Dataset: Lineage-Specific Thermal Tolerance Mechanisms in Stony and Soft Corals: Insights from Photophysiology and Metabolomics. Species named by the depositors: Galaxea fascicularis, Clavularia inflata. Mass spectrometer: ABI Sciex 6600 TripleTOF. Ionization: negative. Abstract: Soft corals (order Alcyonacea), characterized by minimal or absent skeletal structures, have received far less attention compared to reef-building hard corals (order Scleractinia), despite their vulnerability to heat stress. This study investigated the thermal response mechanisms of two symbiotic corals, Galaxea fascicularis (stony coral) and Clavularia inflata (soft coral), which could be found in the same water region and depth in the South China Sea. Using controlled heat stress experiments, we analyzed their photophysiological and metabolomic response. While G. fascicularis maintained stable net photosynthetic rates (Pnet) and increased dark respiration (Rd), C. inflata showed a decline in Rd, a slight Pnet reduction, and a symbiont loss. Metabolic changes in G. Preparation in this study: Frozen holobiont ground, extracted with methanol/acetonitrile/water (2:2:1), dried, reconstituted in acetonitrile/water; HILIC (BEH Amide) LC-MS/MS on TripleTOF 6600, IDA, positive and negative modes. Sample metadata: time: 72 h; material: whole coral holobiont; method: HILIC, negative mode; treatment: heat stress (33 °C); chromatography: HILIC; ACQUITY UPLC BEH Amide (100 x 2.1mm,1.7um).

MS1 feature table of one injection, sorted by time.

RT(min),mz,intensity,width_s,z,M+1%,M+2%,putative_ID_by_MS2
2.72,657.136,4.0e4,3,1,55,75,
2.73,302.065,7.8e4,6,1,13,34,
2.73,135.031,7.1e4,8,1,9,-,C5H3N4O-
2.73,1009.524,4.1e4,6,1,58,56,
2.75,555.283,3.3e6,3,1,28,9,
2.75,649.203,1.0e5,3,1,40,91,
2.75,673.164,3.9e4,3,1,56,-,
2.75,613.231,3.8e4,3,1,38,52,
2.77,645.142,1.4e5,3,1,52,54,
2.77,130.889,7.1e4,15,1,11,47,
2.77,128.892,6.5e4,15,-,-,-,
2.80,678.412,3.0e5,4,1,42,41,
2.80,658.169,1.2e5,3,1,57,-,
2.80,661.167,3.5e4,4,1,43,12,
2.82,527.250,6.6e4,3,1,29,10,
2.88,992.557,6.7e4,3,1,84,-,
2.91,659.153,8.1e5,4,1,54,60,
2.91,657.136,6.6e4,4,1,58,-,
2.91,692.253,5.8e4,6,1,43,45,
2.91,690.255,4.5e4,6,1,42,-,
2.91,606.326,3.5e4,4,-,-,-,
2.92,620.377,2.9e5,4,1,39,10,
2.92,1157.697,8.3e4,4,1,67,64,
2.92,542.333,5.1e4,4,1,25,-,
2.92,544.343,4.0e4,4,-,-,-,
2.93,596.334,7.9e6,4,1,35,41,
2.93,546.341,5.3e5,4,1,37,9,
2.93,671.510,2.8e5,3,1,39,10,
2.93,602.299,1.7e5,4,1,32,49,
2.93,215.032,5.8e4,6,-,-,-,
2.93,655.478,4.0e4,6,1,38,-,
2.94,657.496,1.1e6,6,1,42,11,
2.94,577.298,1.2e5,2,1,36,9,
2.94,1025.673,4.2e4,4,1,49,-,
2.96,570.318,5.3e5,4,1,35,43,
2.96,552.363,1.1e5,3,1,27,34,
2.96,490.328,4.3e4,5,1,23,-,
2.97,759.324,9.9e4,3,1,43,17,
2.97,520.326,4.8e4,4,1,34,11,
2.97,751.416,4.0e4,3,1,51,99,
